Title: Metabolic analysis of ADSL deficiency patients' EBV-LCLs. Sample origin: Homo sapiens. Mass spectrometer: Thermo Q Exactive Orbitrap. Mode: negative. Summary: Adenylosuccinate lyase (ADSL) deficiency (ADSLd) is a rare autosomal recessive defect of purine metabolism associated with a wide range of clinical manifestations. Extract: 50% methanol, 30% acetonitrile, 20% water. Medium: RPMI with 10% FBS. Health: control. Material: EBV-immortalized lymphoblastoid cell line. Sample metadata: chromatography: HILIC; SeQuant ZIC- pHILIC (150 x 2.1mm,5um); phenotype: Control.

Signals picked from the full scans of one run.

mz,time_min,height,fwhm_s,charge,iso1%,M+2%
328.125,9.08,1.1e5,14,-,-,-
327.022,9.08,5.9e4,9,-,-,-
141.019,9.08,5.5e4,19,-,-,-
147.030,9.10,3.2e5,42,-,-,-
74.025,9.10,1.7e5,24,-,-,-
308.099,9.12,4.2e5,18,1,12,-
153.092,9.12,7.9e4,183,-,-,-
219.207,9.12,5.8e4,14,-,-,-
85.030,9.14,3.7e5,19,-,-,-
364.093,9.14,1.8e5,15,-,-,-
229.972,9.14,1.7e5,25,-,-,-
124.021,9.14,1.6e5,9,-,-,-
111.009,9.14,7.4e4,16,-,-,-
209.067,9.14,6.7e4,34,-,-,-
123.968,9.14,6.6e4,13,-,-,-
87.020,9.14,5.6e4,36,-,-,-
146.046,9.16,1.5e5,30,-,-,-
378.098,9.16,1.2e5,20,-,-,-
94.030,9.16,9.8e4,194,-,-,-
124.002,9.18,4.9e5,10,-,-,-
334.082,9.18,3.3e5,14,-,-,-
418.001,9.18,2.5e5,15,-,-,-
219.164,9.18,1.1e5,13,-,-,-
416.962,9.18,8.1e4,7,-,-,-
109.030,9.18,7.7e4,26,-,-,-
269.103,9.18,7.1e4,59,-,-,-
171.031,9.18,7.1e4,8,-,-,-
219.138,9.18,6.3e4,11,-,-,-
124.002,9.20,5.0e5,9,-,-,-
125.900,9.20,3.7e5,14,-,-,-
124.024,9.20,2.7e5,14,-,-,-
313.051,9.20,7.0e4,26,-,-,-
306.067,9.20,6.1e4,20,-,-,-
106.981,9.20,6.1e4,14,-,-,-
690.013,9.20,6.1e4,13,-,-,-
239.093,9.20,6.1e4,19,-,-,-
253.217,9.20,5.7e4,10,-,-,-
335.096,9.22,2.6e5,19,-,-,-
299.969,9.22,2.0e5,16,-,-,-
543.016,9.22,1.8e5,13,-,-,-
247.982,9.22,1.8e5,24,-,-,-
176.056,9.22,1.7e5,58,-,-,-
79.957,9.22,1.1e5,13,-,-,-
499.052,9.22,1.1e5,10,-,-,-
262.145,9.22,7.6e4,134,-,-,-
668.030,9.22,7.3e4,9,-,-,-
523.965,9.22,7.1e4,14,-,-,-
357.940,9.22,6.8e4,14,-,-,-
604.991,9.22,6.3e4,8,-,-,-
165.996,9.22,5.6e4,16,-,-,-
310.997,9.24,2.6e5,20,-,-,-
79.957,9.24,2.3e5,11,-,-,-
521.034,9.24,2.0e5,9,-,-,-
305.045,9.24,8.0e4,43,-,-,-
121.992,9.24,7.7e4,10,-,-,-
125.007,9.26,5.2e5,18,-,-,-
298.972,9.26,1.9e5,19,-,-,-
116.935,9.26,6.9e4,50,-,-,-
123.009,9.26,6.5e4,60,-,-,-
124.003,9.29,4.9e5,14,-,-,-
145.062,9.29,9.8e4,20,-,-,-
127.007,9.29,8.1e4,16,-,-,-
97.030,9.29,6.9e4,8,-,-,-
143.916,9.29,6.3e4,26,-,-,-
375.950,9.31,3.3e5,19,1,21,-
207.990,9.31,3.2e5,21,-,-,-
125.004,9.31,2.6e5,16,-,-,-
345.098,9.31,1.3e5,23,-,-,-
194.049,9.31,1.1e5,14,-,-,-
123.994,9.33,2.1e5,5,-,-,-
376.969,9.33,2.1e5,21,-,-,-
564.998,9.33,1.3e5,16,-,-,-
457.994,9.33,1.2e5,18,-,-,-
215.093,9.33,1.2e5,76,-,-,-
197.975,9.33,7.7e4,16,-,-,-
203.834,9.35,1.4e5,116,-,-,-
305.075,9.35,1.2e5,21,-,-,-
371.066,9.35,6.2e4,23,-,-,-
321.050,9.37,6.4e4,12,-,-,-
377.947,9.37,6.2e4,18,-,-,-
131.054,9.39,6.2e5,6,-,-,-
215.033,9.39,5.4e5,14,-,-,-
134.895,9.39,3.9e5,9,-,-,-
208.985,9.39,3.5e5,25,-,-,-
269.964,9.39,2.4e5,26,-,-,-
79.957,9.39,2.3e5,9,-,-,-
217.030,9.39,2.2e5,5,-,-,-
166.957,9.39,2.0e5,46,-,-,-
136.863,9.39,1.7e5,7,-,-,-
140.978,9.39,1.3e5,45,-,-,-
335.936,9.39,1.2e5,14,-,-,-
219.164,9.39,1.1e5,18,-,-,-
199.061,9.39,9.6e4,164,-,-,-
180.067,9.39,8.1e4,46,-,-,-
129.039,9.39,6.7e4,35,-,-,-
223.109,9.39,6.0e4,53,-,-,-
119.035,9.41,1.7e5,93,-,-,-
219.211,9.41,7.2e4,45,-,-,-
189.088,9.41,5.4e4,11,-,-,-
85.030,9.45,3.7e5,39,-,-,-
277.048,9.45,3.2e5,11,-,-,-
170.082,9.45,1.4e5,195,-,-,-
130.045,9.45,1.3e5,10,-,-,-
158.046,9.45,1.0e5,20,-,-,-
383.012,9.45,6.8e4,9,-,-,-
341.980,9.47,1.0e5,14,-,-,-
417.189,9.47,9.7e4,26,-,-,-
114.936,9.47,9.5e4,25,-,-,-
317.040,9.47,7.8e4,6,-,-,-
323.084,9.47,6.4e4,6,-,-,-
271.091,9.47,5.9e4,10,-,-,-
166.040,9.47,5.7e4,16,-,-,-
151.076,9.47,5.6e4,24,-,-,-
125.900,9.49,3.6e5,16,-,-,-
261.109,9.49,1.8e5,10,-,-,-
170.102,9.49,1.1e5,174,-,-,-
103.015,9.49,6.6e4,53,-,-,-
306.013,9.49,6.4e4,10,-,-,-
190.010,9.49,6.2e4,11,-,-,-
381.204,9.49,5.6e4,38,-,-,-
170.043,9.51,6.3e5,15,-,-,-
179.056,9.51,4.2e5,24,-,-,-
76.970,9.51,3.6e5,24,-,-,-
214.033,9.51,2.5e5,15,-,-,-
349.162,9.51,1.7e5,18,-,-,-
254.026,9.51,1.4e5,15,-,-,-
226.039,9.51,1.2e5,11,-,-,-
276.008,9.51,1.1e5,11,-,-,-
219.186,9.51,1.0e5,23,-,-,-
192.026,9.51,1.0e5,11,-,-,-
257.998,9.51,9.7e4,9,-,-,-
167.071,9.51,5.4e4,15,-,-,-
283.091,9.54,6.0e5,11,1,14,6
215.029,9.54,1.2e5,11,-,-,-
305.016,9.54,8.5e4,12,-,-,-
389.056,9.54,8.0e4,10,-,-,-
204.019,9.54,6.8e4,10,-,-,-
207.087,9.54,6.4e4,41,-,-,-
295.119,9.54,5.8e4,9,-,-,-
149.046,9.56,9.1e4,29,-,-,-
233.103,9.56,5.9e4,43,-,-,-
271.119,9.56,5.8e4,26,-,-,-
250.037,9.58,8.9e4,53,-,-,-
185.046,9.58,7.3e4,59,-,-,-
204.088,9.58,5.9e4,13,-,-,-
96.977,9.60,4.2e5,47,-,-,-
125.900,9.60,3.0e5,10,-,-,-
302.073,9.60,1.1e5,16,-,-,-
194.059,9.60,7.0e4,16,-,-,-
262.006,9.62,1.4e5,13,-,-,-
189.077,9.62,1.1e5,67,-,-,-
96.985,9.62,1.1e5,192,-,-,-
227.093,9.62,1.1e5,183,-,-,-
463.195,9.62,6.4e4,14,-,-,-
100.004,9.62,6.4e4,53,-,-,-
307.103,9.62,6.0e4,15,-,-,-
268.740,9.62,5.5e4,49,-,-,-
245.067,9.62,5.4e4,33,-,-,-
76.970,9.64,4.2e5,14,-,-,-
124.040,9.64,1.3e5,194,-,-,-
334.126,9.64,1.0e5,14,-,-,-
94.984,9.64,8.3e4,38,-,-,-
205.072,9.64,8.0e4,41,-,-,-
177.040,9.64,6.4e4,42,-,-,-
112.052,9.66,9.5e4,46,-,-,-
283.103,9.66,7.3e4,13,-,-,-
207.051,9.66,5.6e4,42,-,-,-
219.164,9.68,9.9e4,20,-,-,-
298.001,9.68,7.5e4,10,-,-,-
231.099,9.68,7.4e4,16,-,-,-
214.045,9.68,5.9e4,11,-,-,-
73.030,9.70,4.8e5,77,-,-,-
152.044,9.70,2.8e5,14,-,-,-
288.120,9.70,2.8e5,15,-,-,-
162.077,9.70,1.5e5,14,-,-,-
192.037,9.70,1.4e5,11,-,-,-
258.009,9.70,1.4e5,13,-,-,-
191.056,9.70,1.3e5,74,-,-,-
144.067,9.70,1.1e5,107,-,-,-
239.077,9.70,1.0e5,21,-,-,-
343.064,9.70,5.9e4,35,-,-,-
209.082,9.70,5.5e4,32,-,-,-
154.947,9.72,5.8e5,40,-,-,-
125.900,9.72,3.3e5,10,-,-,-
164.035,9.72,2.5e5,171,-,-,-
193.072,9.72,1.6e5,131,-,-,-
242.104,9.72,1.2e5,117,-,-,-
220.083,9.72,7.2e4,44,-,-,-
328.028,9.74,1.5e5,19,-,-,-
302.101,9.74,1.2e5,15,-,-,-
83.036,9.74,7.8e4,52,-,-,-
139.040,9.74,6.0e4,38,-,-,-
117.929,9.74,5.5e4,44,-,-,-
230.020,9.77,7.3e4,15,-,-,-
241.072,9.77,6.8e4,33,-,-,-
140.035,9.77,6.6e4,49,-,-,-
256.096,9.79,3.2e5,14,-,-,-
197.022,9.79,2.8e5,14,-,-,-
156.067,9.79,1.8e5,261,-,-,-
192.988,9.79,1.7e5,18,-,-,-
